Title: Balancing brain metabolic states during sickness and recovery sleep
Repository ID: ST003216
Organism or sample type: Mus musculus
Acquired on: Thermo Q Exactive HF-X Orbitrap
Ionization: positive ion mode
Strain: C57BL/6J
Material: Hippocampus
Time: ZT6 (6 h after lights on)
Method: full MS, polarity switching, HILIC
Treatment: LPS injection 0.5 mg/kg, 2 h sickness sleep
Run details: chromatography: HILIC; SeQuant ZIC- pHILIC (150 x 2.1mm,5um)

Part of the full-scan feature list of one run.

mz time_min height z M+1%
294.100 4.10 2.3e6 - -
67.276 4.10 1.1e6 - -
269.384 4.10 1.0e6 - -
266.832 4.10 9.3e5 - -
332.331 4.10 5.2e5 - -
212.070 4.10 3.7e5 - -
134.045 4.10 3.7e5 - -
468.116 4.10 3.6e5 - -
153.091 4.10 3.4e5 - -
171.149 4.10 2.9e5 - -
183.101 4.10 2.9e5 - -
268.069 4.11 4.8e6 1 13
390.088 4.11 1.2e6 - -
268.128 4.11 1.1e6 - -
73.065 4.11 5.6e5 - -
271.598 4.11 3.8e5 - -
87.044 4.11 3.0e5 - -
67.276 4.13 8.9e5 - -
112.050 4.13 3.9e5 - -
109.051 4.13 3.2e5 - -
383.217 4.13 3.1e5 - -
136.074 4.15 1.4e6 - -
172.206 4.15 8.7e5 - -
219.174 4.15 4.5e5 - -
355.070 4.15 3.4e5 - -
256.165 4.15 2.9e5 - -
268.080 4.17 7.9e5 - -
136.048 4.17 7.0e5 - -
212.089 4.17 5.5e5 - -
320.243 4.17 4.3e5 - -
212.120 4.17 3.9e5 - -
136.071 4.17 2.9e5 - -
371.081 4.17 2.8e5 - -
83.060 4.19 4.1e6 - -
85.076 4.19 3.5e6 - -
99.055 4.19 1.9e6 - -
270.110 4.19 1.5e6 - -
103.086 4.19 1.1e6 - -
110.071 4.19 1.0e6 - -
111.080 4.19 4.2e5 - -
87.055 4.19 3.2e5 - -
138.102 4.19 2.9e5 - -
136.066 4.21 7.8e5 - -
114.074 4.21 3.0e5 - -
98.071 4.23 4.1e6 - -
101.071 4.23 2.8e6 - -
112.087 4.23 1.8e6 - -
84.056 4.23 1.7e6 - -
140.082 4.23 1.7e6 - -
97.076 4.23 1.1e6 - -
73.076 4.23 1.0e6 - -
179.093 4.23 9.0e5 - -
123.066 4.23 8.0e5 - -
136.087 4.23 7.4e5 - -
126.066 4.23 7.4e5 - -
122.071 4.23 6.8e5 - -
152.082 4.23 6.5e5 - -
154.097 4.23 6.4e5 - -
165.077 4.23 6.2e5 - -
155.092 4.23 5.6e5 - -
117.066 4.23 5.0e5 - -
128.082 4.23 4.6e5 - -
220.118 4.23 4.5e5 - -
142.061 4.23 3.9e5 - -
156.077 4.23 3.8e5 - -
191.085 4.23 3.6e5 - -
100.050 4.23 2.9e5 - -
124.097 4.24 1.9e6 - -
381.162 4.26 4.3e5 - -
289.248 4.26 4.3e5 - -
100.039 4.26 3.9e5 - -
159.065 4.26 3.6e5 - -
258.170 4.30 6.4e5 - -
118.050 4.30 3.1e5 - -
584.196 4.32 3.1e5 - -
239.148 4.32 2.9e5 - -
317.099 4.34 5.7e6 1 10
276.180 4.34 6.8e5 - -
212.089 4.34 3.3e5 - -
135.101 4.36 3.6e6 - -
115.063 4.36 9.3e5 - -
199.036 4.36 8.1e5 - -
227.125 4.36 5.4e5 - -
325.153 4.36 4.5e5 - -
368.137 4.36 3.8e5 - -
119.070 4.38 4.5e6 - -
212.101 4.38 3.5e5 - -
412.163 4.39 1.6e6 1 18
85.076 4.39 8.1e5 - -
411.166 4.39 4.1e5 - -
210.114 4.41 4.7e5 - -
83.049 4.43 5.5e6 - -
171.113 4.43 4.1e6 - -
237.114 4.43 2.2e6 1 9
420.162 4.43 2.8e5 - -
254.140 4.45 3.4e6 - -
236.117 4.45 4.4e5 - -
219.103 4.45 3.1e5 - -
135.101 4.47 3.1e6 - -
160.097 4.47 2.7e6 - -
253.144 4.47 7.0e5 - -
259.096 4.47 3.4e5 - -
115.086 4.49 6.2e5 - -
528.262 4.53 4.2e5 - -
424.186 4.53 2.9e5 - -
303.122 4.56 4.7e6 1 9
194.084 4.56 3.0e6 - -
241.203 4.56 2.3e6 2 30
319.096 4.56 1.0e6 - -
137.077 4.56 1.0e6 - -
158.118 4.56 9.2e5 - -
385.206 4.56 6.1e5 - -
105.074 4.56 5.4e5 - -
447.181 4.56 5.2e5 - -
137.074 4.56 4.2e5 - -
171.113 4.58 5.5e6 - -
137.093 4.58 1.1e6 - -
262.133 4.58 7.8e5 - -
283.144 4.58 3.7e5 - -
356.154 4.58 3.2e5 - -
168.123 4.58 2.9e5 - -
423.182 4.60 2.1e6 - -
302.125 4.60 1.2e6 - -
137.093 4.60 1.1e6 - -
583.254 4.60 3.3e5 - -
154.122 4.60 3.1e5 - -
137.089 4.60 3.0e5 - -
159.063 4.62 3.9e6 1 4
101.071 4.62 9.7e5 - -
264.133 4.62 4.2e5 - -
228.232 4.64 2.3e6 1 16
82.065 4.64 1.1e6 - -
215.108 4.64 5.0e5 - -
280.144 4.66 6.1e6 1 9
135.102 4.66 3.3e6 - -
297.170 4.66 1.6e6 1 8
89.060 4.66 9.9e5 - -
112.076 4.66 9.9e5 - -
245.119 4.66 8.7e5 - -
304.299 4.66 6.2e5 - -
271.092 4.66 4.0e5 - -
451.245 4.66 4.0e5 - -
426.202 4.66 3.4e5 - -
445.164 4.66 3.2e5 - -
277.125 4.66 3.1e5 - -
212.089 4.66 3.0e5 - -
160.097 4.68 4.7e6 - -
255.144 4.68 3.9e6 1 9
263.129 4.68 3.0e6 - -
155.111 4.68 3.0e6 1 13
166.072 4.68 1.6e6 1 7
80.049 4.68 1.5e6 - -
137.078 4.68 1.3e6 - -
424.202 4.68 8.9e5 - -
137.085 4.68 7.0e5 - -
137.095 4.68 5.3e5 - -
266.123 4.68 4.9e5 - -
187.108 4.68 4.5e5 - -
137.071 4.68 3.3e5 - -
98.071 4.69 4.0e6 - -
112.087 4.69 2.5e6 - -
140.082 4.69 1.7e6 - -
110.071 4.69 1.3e6 - -
97.076 4.69 1.2e6 - -
151.097 4.69 1.0e6 - -
122.071 4.69 9.7e5 - -
84.056 4.69 9.3e5 - -
163.098 4.69 8.3e5 - -
152.082 4.69 6.9e5 - -
95.060 4.69 6.3e5 - -
217.119 4.69 6.0e5 - -
126.066 4.69 5.8e5 - -
138.066 4.69 5.4e5 - -
209.103 4.69 4.8e5 - -
167.093 4.69 4.5e5 - -
156.077 4.69 4.5e5 - -
150.066 4.69 3.8e5 - -
178.108 4.69 3.6e5 - -
148.087 4.69 3.5e5 - -
109.076 4.69 3.4e5 - -
127.087 4.69 3.3e5 - -
118.086 4.71 3.2e6 - -
154.111 4.71 2.9e5 - -
85.076 4.73 2.6e6 - -
101.071 4.73 1.4e6 - -
99.055 4.73 1.0e6 - -
383.207 4.73 7.8e5 - -
103.087 4.73 7.4e5 - -
119.081 4.73 4.9e5 - -
101.035 4.73 3.3e5 - -
384.203 4.75 3.4e6 - -
425.199 4.75 1.6e6 - -
186.093 4.75 3.1e5 - -
442.225 4.77 3.9e5 - -
212.089 4.77 3.1e5 - -
194.084 4.79 3.4e6 - -
176.113 4.79 2.8e6 - -
182.160 4.79 1.3e6 - -
258.081 4.79 7.5e5 - -
250.051 4.79 7.3e5 - -
446.218 4.79 5.2e5 1 25
402.140 4.79 2.8e5 - -
218.139 4.81 5.5e6 1 9
456.246 4.81 3.5e5 - -
206.102 4.81 3.2e5 - -
212.101 4.81 3.0e5 - -
245.077 4.83 2.3e6 1 11
267.058 4.83 7.1e5 - -
98.071 4.84 2.1e6 - -
140.082 4.84 1.1e6 - -
84.056 4.84 7.9e5 - -
122.071 4.84 7.9e5 - -
110.071 4.84 7.8e5 - -
205.099 4.84 4.2e5 - -
138.066 4.84 4.0e5 - -
136.087 4.84 3.9e5 - -
135.101 4.86 3.2e6 - -
229.154 4.86 6.4e5 - -
130.086 4.90 1.7e6 - -
120.081 4.92 2.5e6 - -
85.076 4.92 1.1e6 - -
97.076 4.92 4.8e5 - -
103.087 4.92 4.2e5 - -
121.082 4.96 5.3e5 - -
102.066 4.98 6.1e6 - -
129.105 4.98 2.4e6 - -
121.061 4.98 5.4e5 - -
122.069 5.01 1.2e6 - -
138.049 5.03 3.0e6 - -
137.042 5.03 3.2e5 - -
167.089 5.07 2.8e6 - -
121.075 5.09 5.9e5 - -
197.078 5.09 5.6e5 - -
135.101 5.13 3.2e6 - -
114.066 5.13 3.0e6 - -
240.109 5.13 2.4e6 1 9
273.084 5.13 1.3e6 1 13
159.028 5.13 9.4e5 - -
137.043 5.13 7.3e5 - -
137.058 5.13 6.0e5 - -
175.002 5.13 4.9e5 - -
305.189 5.13 4.2e5 - -
176.108 5.13 3.7e5 - -
167.089 5.15 5.5e6 1 5
302.124 5.15 5.0e6 1 15
311.148 5.16 3.1e5 - -
139.098 5.18 4.3e5 - -
194.084 5.20 3.1e6 - -
114.066 5.20 3.0e6 - -
166.089 5.20 5.0e5 - -
171.113 5.22 5.2e6 - -
98.071 5.22 9.7e5 - -
137.043 5.22 7.0e5 - -
107.049 5.22 6.6e5 - -
176.109 5.22 6.2e5 - -
176.133 5.22 4.9e5 - -
125.071 5.24 5.6e6 - -
138.049 5.24 5.0e6 - -
312.151 5.24 4.5e6 1 4
111.081 5.24 3.0e6 - -
103.054 5.24 3.0e6 1 9
85.076 5.24 1.5e6 - -
118.065 5.24 1.3e6 - -
138.043 5.24 1.1e6 - -
149.060 5.24 8.5e5 1 17
137.032 5.24 7.4e5 - -
137.049 5.24 7.2e5 - -
131.049 5.24 6.6e5 - -
144.081 5.24 6.0e5 - -
122.071 5.24 4.0e5 - -
175.110 5.26 6.3e6 - -
204.123 5.26 3.4e6 - -
128.101 5.26 2.1e6 - -
126.077 5.26 7.3e5 - -
137.059 5.26 6.4e5 - -
140.079 5.26 5.9e5 - -
152.107 5.26 5.5e5 - -
158.090 5.26 4.1e5 - -
330.059 5.28 5.9e6 1 11
647.458 5.28 3.9e5 - -
137.050 5.28 3.6e5 - -
137.033 5.30 4.9e5 - -
166.070 5.30 4.5e5 - -
137.060 5.30 4.3e5 - -
178.118 5.30 3.1e5 - -
414.245 5.30 2.9e5 - -
176.095 5.31 5.6e5 - -
176.118 5.33 4.9e5 - -
130.050 5.35 3.6e6 - -
85.076 5.35 8.1e5 - -
541.147 5.39 3.6e5 - -
212.089 5.41 4.6e5 - -
274.092 5.41 3.3e5 - -
144.102 5.43 1.2e6 1 8
129.110 5.45 6.1e5 - -
179.093 5.45 4.2e5 - -
488.394 5.47 9.6e5 - -
73.076 5.47 5.3e5 - -
130.050 5.48 4.3e6 - -
219.097 5.48 1.4e6 - -
84.044 5.48 8.4e5 - -
545.460 5.48 3.3e5 - -
268.104 5.52 4.3e6 - -
98.071 5.52 2.6e6 - -
112.087 5.52 1.3e6 - -
140.082 5.52 1.1e6 - -
84.056 5.52 1.0e6 - -
123.055 5.52 8.1e5 - -
110.071 5.52 7.7e5 - -
123.066 5.52 7.0e5 - -
122.071 5.52 6.3e5 - -
97.076 5.52 6.0e5 - -
126.066 5.52 5.5e5 - -
179.093 5.52 5.3e5 - -
165.077 5.52 4.9e5 - -
156.077 5.52 4.7e5 - -
136.087 5.52 4.3e5 - -
119.070 5.52 3.8e5 - -
154.097 5.52 3.8e5 - -
152.082 5.52 3.7e5 - -
138.066 5.52 3.6e5 - -
117.066 5.52 3.6e5 - -
151.098 5.52 3.5e5 - -
141.077 5.52 3.5e5 - -
155.093 5.52 3.3e5 - -
193.108 5.52 2.8e5 - -
198.087 5.54 3.4e5 - -
125.082 5.54 3.0e5 - -
239.139 5.58 5.2e6 - -
298.096 5.58 3.2e5 - -
254.123 5.64 3.0e5 - -
171.113 5.65 6.4e6 - -
194.084 5.65 5.7e6 - -
219.086 5.67 1.1e6 1 12
489.397 5.67 3.1e5 - -
280.139 5.69 6.6e5 - -
237.097 5.71 7.3e5 - -
112.050 5.73 3.4e6 1 4
228.098 5.73 7.3e5 - -
239.139 5.75 4.9e6 1 12
193.133 5.75 5.0e5 - -
241.154 5.77 3.1e6 - -
148.060 5.77 1.5e6 - -
184.064 5.77 4.1e5 - -
171.076 5.77 3.5e5 - -
190.050 5.79 7.0e5 - -
292.150 5.79 3.2e5 - -
268.104 5.81 4.5e6 1 9
114.066 5.81 3.5e6 - -
98.071 5.81 3.2e6 - -
101.071 5.81 1.9e6 - -
112.087 5.81 1.6e6 - -
83.060 5.81 1.5e6 - -
140.082 5.81 1.2e6 - -
73.076 5.81 9.4e5 - -
126.066 5.81 7.4e5 - -
179.093 5.81 7.2e5 - -
84.056 5.81 7.2e5 - -
123.066 5.81 7.2e5 - -
110.071 5.81 7.0e5 - -
137.082 5.81 7.0e5 - -
97.076 5.81 6.3e5 - -
102.066 5.81 6.0e5 - -
165.077 5.81 5.8e5 - -
156.077 5.81 5.1e5 - -
122.071 5.81 5.0e5 - -
111.055 5.81 5.0e5 - -
117.066 5.81 4.9e5 - -
136.087 5.81 4.8e5 - -
170.092 5.81 4.6e5 - -
154.097 5.81 4.4e5 - -
95.060 5.81 4.0e5 - -
152.082 5.81 4.0e5 - -
163.098 5.81 3.9e5 - -
193.108 5.81 3.8e5 - -
138.066 5.81 3.7e5 - -
129.066 5.81 3.5e5 - -
128.082 5.81 3.4e5 - -
209.103 5.81 3.2e5 - -
202.108 5.81 3.2e5 - -
167.093 5.81 3.0e5 - -
206.103 5.81 3.0e5 - -
145.097 5.81 2.8e5 - -
127.075 5.82 3.0e5 - -
212.099 5.84 1.0e6 - -
103.087 5.84 4.5e5 - -
262.165 5.86 3.5e6 1 14
212.089 5.86 6.5e5 - -
172.060 5.86 4.8e5 - -
92.110 5.88 4.0e6 - -
85.028 5.88 1.8e6 - -
212.089 5.90 8.7e5 - -
123.066 5.90 6.2e5 - -
136.087 5.90 4.1e5 - -
204.098 5.92 1.2e6 - -
322.106 5.92 8.8e5 - -
139.116 5.92 5.0e5 - -
154.072 5.92 4.6e5 - -
313.175 5.92 4.5e5 - -
242.158 5.92 4.0e5 - -
